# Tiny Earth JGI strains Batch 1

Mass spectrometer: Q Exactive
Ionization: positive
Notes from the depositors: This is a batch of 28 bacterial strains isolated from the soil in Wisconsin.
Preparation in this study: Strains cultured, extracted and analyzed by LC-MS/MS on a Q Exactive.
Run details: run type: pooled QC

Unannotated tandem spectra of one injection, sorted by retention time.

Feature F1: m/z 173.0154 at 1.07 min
70.0668/44, 72.0824/6, 84.0825/9, 86.0981/23, 98.9771/81, 101.0101/5, 110.0731/10, 116.0725/5, 116.9878/21, 118.0670/16, 119.0208/4, 120.0826/27, 129.1042/9, 132.9602/10, 136.0637/57, 136.0775/16, 141.1042/4, 144.0828/22, 144.9995/6, 146.0620/100, 147.0653/10, 149.0255/5, 150.9709/5, 151.0886/12, 155.0835/5, 159.0938/6, 163.0204/5, 169.0995/17, 170.0624/7

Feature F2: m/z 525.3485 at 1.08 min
70.0671/100, 72.0828/11, 84.0465/6, 84.0829/20, 86.0985/14, 101.0732/4, 110.0736/19, 120.0833/6, 129.1048/22, 136.0644/6, 136.0783/11, 147.0791/6, 183.1527/6, 229.1589/32, 230.1176/4, 230.1623/4, 244.1336/25, 244.1698/10, 245.1175/5, 341.2242/6

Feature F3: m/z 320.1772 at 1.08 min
56.0513/5, 70.0671/100, 72.0827/15, 73.0488/11, 84.0465/7, 84.0829/68, 86.0985/31, 91.0595/9, 98.9775/4, 101.1096/4, 102.0936/6, 104.0551/4, 110.0736/38, 112.0892/5, 115.0889/5, 116.0730/9, 120.0832/12, 129.1047/47, 130.0675/4, 130.0887/5, 136.0643/28, 136.0782/20, 147.0790/4, 147.1155/10, 149.0260/8, 156.0796/5, 187.1111/5, 215.1429/5, 229.1587/15, 244.1335/10, 244.1698/13, 275.1434/5, 285.0145/5, 292.1702/4, 301.1349/4

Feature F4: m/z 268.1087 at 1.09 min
70.0669/44, 72.0826/5, 84.0826/16, 86.0983/17, 98.0620/5, 107.0511/6, 110.0733/35, 120.0829/5, 129.1044/12, 136.0640/95, 136.0777/22, 137.0673/5, 166.0637/8, 167.1205/7, 178.1367/7, 194.1319/13, 195.1159/100, 196.1193/9, 223.1586/5, 229.1581/5, 235.1224/10, 237.1381/5, 251.1540/36, 252.1579/4, 254.1648/89, 255.1686/9, 261.1271/16, 268.1079/6

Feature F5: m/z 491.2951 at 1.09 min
70.0671/100, 72.0828/12, 84.0465/7, 84.0829/25, 86.0985/18, 101.0732/5, 104.0551/4, 110.0736/22, 116.0730/6, 120.0832/6, 129.1048/29, 136.0643/8, 136.0782/9, 147.0791/8, 183.1526/6, 203.1063/6, 211.1481/4, 229.1588/33, 230.1176/6, 230.1624/4, 244.1336/29, 244.1698/10, 245.1176/5, 251.1546/5, 254.1657/5, 341.2242/6

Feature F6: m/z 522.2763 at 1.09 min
70.0671/100, 72.0828/11, 84.0465/5, 84.0829/20, 86.0985/16, 101.0732/4, 102.0936/4, 104.0551/4, 110.0736/20, 116.0730/4, 120.0832/7, 129.1048/23, 136.0644/7, 136.0782/10, 147.0791/7, 183.1526/6, 203.1063/5, 229.1588/30, 230.1176/6, 244.1336/25, 244.1698/11, 245.1176/5, 251.1547/5, 254.1657/5, 341.2243/8, 522.2764/4

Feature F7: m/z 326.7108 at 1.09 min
56.0513/5, 70.0671/100, 71.0704/4, 72.0827/15, 73.0488/8, 84.0465/7, 84.0828/69, 86.0985/31, 91.0595/7, 102.0935/6, 110.0736/33, 116.0729/8, 120.0832/12, 129.1047/46, 130.0887/5, 136.0643/19, 136.0781/16, 147.0790/5, 147.1154/9, 149.0260/8, 156.0795/6, 215.1428/5, 229.1587/16, 244.1334/11, 244.1697/13, 261.1279/4, 275.1436/5, 285.0145/5

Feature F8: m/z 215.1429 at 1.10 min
70.0668/54, 72.0825/7, 84.0826/14, 86.0982/26, 98.0619/4, 98.9772/13, 110.0732/19, 116.0726/4, 118.0671/22, 120.0828/5, 129.1043/12, 132.9604/5, 136.0639/100, 136.0776/25, 137.0672/5, 141.1044/4, 144.0830/20, 146.0622/95, 147.0655/11, 155.0838/4, 166.0636/6, 170.0626/6, 181.0999/5, 188.0734/35, 189.0768/4, 194.1318/9, 195.1158/61, 196.1192/6, 197.1313/4

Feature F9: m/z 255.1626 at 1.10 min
70.0669/38, 72.0825/4, 84.0826/13, 86.0983/17, 98.0619/4, 107.0511/4, 110.0732/33, 120.0828/4, 129.1044/10, 136.0639/74, 136.0776/19, 137.0672/4, 166.0637/9, 167.1205/6, 178.1366/8, 194.1318/14, 195.1158/100, 196.1193/10, 223.1586/6, 235.1222/11, 237.1379/5, 251.1538/42, 252.1577/5

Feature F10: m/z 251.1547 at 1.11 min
70.0669/45, 72.0826/5, 84.0827/14, 86.0983/18, 98.0620/5, 107.0512/5, 110.0734/31, 120.0829/5, 129.1045/11, 136.0640/92, 136.0778/23, 137.0674/5, 166.0638/9, 167.1206/5, 178.1368/8, 194.1320/14, 195.1160/100, 196.1195/10, 223.1588/7, 229.1582/5, 235.1225/12, 237.1382/6, 251.1541/43

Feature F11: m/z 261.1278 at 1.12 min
70.0669/35, 84.0826/10, 86.0982/13, 98.0619/5, 107.0511/5, 110.0732/25, 129.1043/9, 136.0639/51, 136.0776/22, 166.0637/6, 167.1205/6, 178.1366/6, 194.1318/12, 195.1158/100, 196.1193/13, 223.1585/4, 235.1222/7, 237.1380/5, 251.1538/24, 254.1647/93, 255.1685/13, 261.1270/16

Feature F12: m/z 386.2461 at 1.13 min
56.0513/4, 70.0671/100, 71.0704/4, 72.0827/11, 73.0487/14, 84.0464/7, 84.0828/39, 86.0985/22, 91.0595/13, 104.0551/5, 110.0736/26, 115.0889/4, 116.0729/7, 120.0831/6, 129.1047/67, 130.0887/5, 136.0643/10, 136.0782/11, 147.0790/5, 147.1154/7, 149.0260/7, 183.1525/4, 187.1111/13, 203.1062/5, 215.1428/6, 226.1590/4, 229.1586/27, 244.1335/16, 244.1697/15, 251.1544/5, 254.1655/6, 285.0144/10, 317.0862/4, 341.2240/9, 355.0761/5

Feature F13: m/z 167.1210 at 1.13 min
70.0667/37, 72.0824/7, 84.0824/7, 86.0981/23, 98.9771/100, 101.0101/7, 110.0731/10, 116.0724/6, 116.9877/22, 118.0670/11, 119.0208/5, 120.0826/25, 129.1041/10, 132.9602/11, 136.0637/88, 136.0773/18, 137.0670/4, 144.0827/16, 144.9995/4, 146.0620/67, 147.0653/6, 155.0835/4, 158.9986/5, 159.0938/6, 163.0204/6

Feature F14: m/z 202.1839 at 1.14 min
70.0668/53, 72.0824/7, 84.0825/9, 86.0982/24, 98.9772/25, 110.0732/19, 116.0725/5, 116.9879/5, 118.0671/14, 120.0827/17, 129.1042/10, 132.9603/6, 136.0638/100, 136.0775/24, 137.0671/6, 141.1043/4, 144.0829/15, 144.9996/4, 146.0621/74, 147.0654/6, 166.0635/8, 169.0996/6, 170.0625/6, 178.1365/4, 181.0998/5, 187.1104/6, 188.0733/34, 194.1316/15, 195.1156/96, 196.1191/10, 197.1311/5

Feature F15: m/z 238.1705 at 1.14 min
70.0668/26, 84.0825/6, 86.0981/14, 110.0731/21, 129.1042/7, 136.0638/62, 136.0773/16, 166.0634/8, 178.1364/6, 187.1104/4, 194.1315/14, 195.1155/100, 196.1190/10, 223.1582/5, 235.1218/6

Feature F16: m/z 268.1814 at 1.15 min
70.0668/20, 84.0825/5, 86.0982/8, 110.0732/19, 129.1043/4, 136.0639/49, 136.0775/10, 166.0636/5, 167.1204/7, 178.1366/5, 194.1318/12, 195.1157/100, 196.1192/10, 237.1379/5, 251.1537/21, 254.1646/87, 255.1684/9, 261.1269/5

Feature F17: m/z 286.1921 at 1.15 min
70.0668/31, 84.0825/7, 86.0982/10, 98.0619/6, 107.0510/4, 110.0732/28, 125.0729/5, 129.1042/7, 136.0638/47, 136.0775/18, 166.0636/6, 167.1203/10, 178.1365/7, 194.1317/12, 195.1156/100, 196.1191/10, 237.1378/4, 251.1536/23, 254.1645/69, 255.1683/7, 261.1268/8

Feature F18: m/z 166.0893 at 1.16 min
70.0668/34, 72.0824/6, 84.0825/6, 86.0981/21, 98.9771/100, 101.0101/7, 110.0731/8, 116.0725/5, 116.9878/28, 118.0670/12, 119.0208/6, 120.0827/24, 129.1042/8, 132.9603/10, 136.0638/96, 136.0774/22, 137.0670/5, 144.0828/15, 144.9995/4, 146.0621/67, 147.0654/7, 155.0836/5, 158.9987/6, 159.0939/6, 163.0204/5

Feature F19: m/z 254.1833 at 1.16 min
70.0671/24, 84.0828/5, 86.0985/9, 110.0736/19, 129.1047/5, 136.0643/58, 136.0782/15, 166.0642/5, 167.1210/5, 178.1372/4, 187.1112/5, 194.1324/13, 195.1164/100, 196.1199/10, 235.1230/8, 237.1387/5, 251.1546/26

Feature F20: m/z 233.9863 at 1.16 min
70.0668/37, 84.0825/7, 86.0982/14, 98.0619/4, 110.0732/17, 129.1043/8, 136.0639/100, 136.0774/24, 137.0671/5, 146.0622/6, 166.0636/4, 167.1203/4, 187.1105/6, 188.0734/7, 194.1317/13, 195.1157/99, 196.1191/10

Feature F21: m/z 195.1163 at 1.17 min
70.0669/48, 72.0825/5, 84.0826/6, 86.0983/20, 98.9773/35, 110.0733/12, 116.9880/10, 118.0672/15, 120.0828/13, 129.1044/8, 132.9604/7, 136.0639/100, 136.0777/28, 137.0672/5, 144.0830/19, 144.9997/5, 146.0623/96, 147.0656/9, 166.0637/5, 169.0998/11, 170.0627/7, 181.0999/5, 187.1106/8, 188.0735/54, 189.0769/6, 195.1158/84

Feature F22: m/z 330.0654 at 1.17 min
60.0575/6, 70.0671/100, 72.0827/13, 73.0488/10, 84.0464/7, 84.0828/43, 86.0985/30, 91.0595/9, 102.0936/5, 104.0551/4, 110.0736/37, 112.0892/7, 115.0889/6, 116.0730/9, 120.0832/11, 129.1047/50, 130.0676/4, 130.0887/5, 136.0643/40, 136.0782/16, 147.0791/5, 147.1155/7, 149.0260/11, 156.0796/6, 175.1222/8, 187.1111/22, 203.1063/5, 215.1428/7, 229.1587/24, 244.1335/12, 244.1698/13, 251.1545/5, 261.1279/12, 285.0144/7, 320.1771/10, 322.1930/12

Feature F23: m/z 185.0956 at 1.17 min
70.0668/41, 72.0824/6, 84.0825/6, 86.0982/20, 98.9771/48, 101.0102/4, 110.0731/9, 116.0725/4, 116.9878/13, 118.0671/16, 120.0827/23, 129.1042/8, 132.9603/9, 136.0638/97, 136.0775/29, 137.0671/5, 144.0829/19, 144.9996/5, 146.0621/100, 147.0654/9, 159.0939/4, 163.0205/4, 169.0996/7, 170.0625/6, 181.0997/4

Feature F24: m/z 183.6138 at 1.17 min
70.0667/39, 72.0824/5, 84.0824/6, 86.0981/19, 98.9771/56, 110.0731/9, 116.9877/12, 118.0669/13, 120.0826/18, 129.1041/7, 132.9602/8, 136.0637/100, 136.0773/30, 137.0670/5, 144.0827/17, 144.9994/5, 146.0620/94, 147.0653/8, 155.0835/6, 159.0938/5, 163.0203/4, 169.0994/10, 170.0623/7, 181.0996/5

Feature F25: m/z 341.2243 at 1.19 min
60.0574/6, 70.0671/100, 72.0827/13, 73.0487/12, 84.0464/7, 84.0828/42, 86.0985/24, 91.0595/11, 102.0935/5, 110.0736/29, 112.0892/6, 115.0889/5, 116.0730/7, 120.0831/8, 129.1047/48, 130.0676/4, 130.0887/4, 136.0643/37, 136.0781/13, 147.1154/6, 149.0260/8, 156.0795/4, 168.0911/5, 175.1222/8, 187.1111/28, 203.1063/5, 215.1429/5, 229.1586/21, 244.1334/9, 244.1697/12, 251.1545/5, 261.1279/7, 285.0144/8, 320.1772/7, 322.1931/10, 341.2240/8

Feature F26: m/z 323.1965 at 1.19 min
60.0574/4, 70.0670/100, 71.0704/4, 72.0827/11, 73.0487/9, 84.0464/6, 84.0828/38, 86.0985/23, 91.0563/13, 91.0594/7, 97.0306/4, 102.0935/5, 110.0735/25, 112.0892/5, 115.0889/4, 116.0729/6, 119.0515/12, 120.0831/10, 129.1047/48, 136.0643/29, 136.0781/51, 137.0814/5, 147.1154/5, 149.0260/8, 168.0910/4, 175.1221/5, 187.1111/45, 215.1428/5, 229.1586/16, 244.1334/8, 244.1697/8, 261.1278/6, 285.0144/6, 320.1769/5

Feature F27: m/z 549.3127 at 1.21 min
70.0671/100, 72.0828/10, 84.0465/5, 84.0829/20, 86.0985/15, 110.0736/13, 112.0893/10, 115.0890/5, 120.0833/6, 129.1048/50, 136.0644/8, 136.0783/13, 147.0792/5, 157.1113/6, 183.1526/4, 187.1112/7, 203.1064/11, 229.1589/28, 230.1177/4, 233.1326/5, 244.1336/18, 244.1698/7, 245.1176/6, 275.1552/15, 522.2764/27, 523.2795/7, 549.3133/4

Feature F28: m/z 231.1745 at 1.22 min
70.0669/31, 84.0826/5, 86.0983/10, 110.0733/9, 129.1045/5, 136.0640/100, 136.0775/21, 137.0672/5, 146.0623/6, 187.1107/6, 188.0736/6, 195.1160/12

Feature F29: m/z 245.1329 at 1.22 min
70.0669/39, 84.0827/6, 86.0984/11, 107.0512/5, 110.0734/14, 120.0830/5, 129.1045/7, 136.0641/100, 136.0777/26, 137.0673/5, 146.0624/4, 187.1108/6, 195.1161/18, 235.1225/9

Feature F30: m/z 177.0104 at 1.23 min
70.0668/30, 72.0824/4, 86.0982/13, 98.9772/54, 110.0732/7, 116.9879/16, 118.0671/11, 120.0827/22, 129.1043/4, 132.9603/7, 136.0638/100, 136.0773/16, 137.0670/5, 144.0829/12, 146.0621/60, 147.0654/6, 155.0837/5, 169.0996/6

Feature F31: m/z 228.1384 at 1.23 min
70.0669/35, 72.0825/4, 84.0826/6, 86.0983/13, 110.0733/12, 118.0672/9, 129.1044/5, 136.0640/100, 136.0775/21, 137.0672/5, 144.0831/6, 146.0623/28, 147.0656/6, 187.1107/4, 188.0735/15, 195.1159/17, 197.1315/5

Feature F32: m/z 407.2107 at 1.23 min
70.0671/100, 71.0705/4, 72.0828/11, 73.0488/18, 84.0465/8, 84.0829/37, 86.0985/24, 91.0595/18, 110.0736/33, 112.0893/5, 115.0889/5, 116.0730/6, 120.0832/6, 129.1048/47, 136.0643/11, 136.0782/12, 147.0791/7, 149.0260/8, 156.0797/5, 157.1113/5, 166.0642/7, 183.1526/4, 187.1112/21, 203.1063/9, 215.1429/7, 227.1180/7, 229.1588/28, 244.1334/15, 244.1448/4, 244.1698/5, 251.1547/8, 275.1553/5, 285.0146/13, 317.0864/5, 355.0760/6

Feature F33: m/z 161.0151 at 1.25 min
70.0668/25, 86.0982/14, 98.9771/62, 110.0731/6, 116.9878/15, 118.0670/7, 120.0827/28, 132.9603/6, 136.0637/100, 137.0670/5, 144.0828/12, 146.0620/54, 147.0653/5, 155.0836/4

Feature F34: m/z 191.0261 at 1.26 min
70.0668/35, 72.0825/4, 86.0982/15, 98.9772/30, 110.0732/10, 116.9879/11, 118.0672/10, 120.0828/16, 132.9604/5, 136.0639/100, 137.0672/6, 144.0830/10, 146.0622/54, 147.0655/5, 169.0997/8, 170.0626/4, 181.0999/5, 188.0734/32

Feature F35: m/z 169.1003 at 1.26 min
70.0668/27, 72.0824/4, 86.0982/15, 98.9772/51, 110.0732/7, 116.9878/15, 118.0671/10, 120.0827/27, 132.9603/7, 136.0638/100, 137.0671/6, 144.0829/13, 146.0621/62, 147.0654/5, 155.0837/6, 163.0205/4, 169.0996/8

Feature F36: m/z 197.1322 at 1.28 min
70.0668/27, 86.0982/10, 98.9772/17, 110.0732/5, 116.9879/4, 118.0671/10, 120.0828/12, 136.0639/100, 137.0671/5, 144.0829/13, 146.0621/63, 147.0654/6, 169.0997/6, 170.0626/4, 188.0733/33

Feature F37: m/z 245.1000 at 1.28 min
70.0670/32, 84.0827/5, 86.0984/10, 110.0734/10, 129.1046/4, 136.0641/100, 136.0776/16, 137.0674/5, 146.0624/4, 195.1161/7, 235.1226/7

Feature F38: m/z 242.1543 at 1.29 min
70.0669/24, 84.0827/4, 86.0983/9, 110.0734/9, 136.0641/100, 136.0775/13, 137.0673/6, 146.0624/4, 195.1160/6, 235.1226/8

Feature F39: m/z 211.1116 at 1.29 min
70.0669/31, 86.0983/11, 98.9773/9, 110.0733/6, 118.0672/12, 136.0640/100, 136.0775/13, 137.0673/5, 144.0831/10, 146.0623/51, 147.0656/5, 188.0735/24, 195.1158/5

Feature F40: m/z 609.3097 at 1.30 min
70.0672/100, 72.0828/11, 84.0465/6, 84.0829/22, 86.0986/16, 101.0732/5, 104.0552/8, 110.0736/14, 115.0891/6, 116.0731/4, 120.0833/8, 129.1048/29, 136.0644/20, 136.0783/13, 147.0792/7, 152.0596/6, 183.1528/9, 185.0956/5, 188.0742/4, 197.1322/4, 203.1066/15, 205.1011/6, 211.1482/5, 226.1229/6, 227.1067/4, 227.1182/15, 229.1589/24, 230.1178/6, 244.1338/25, 244.1451/6, 244.1698/6, 245.1179/11, 261.1280/5, 268.1088/6, 344.1879/4, 609.3101/22
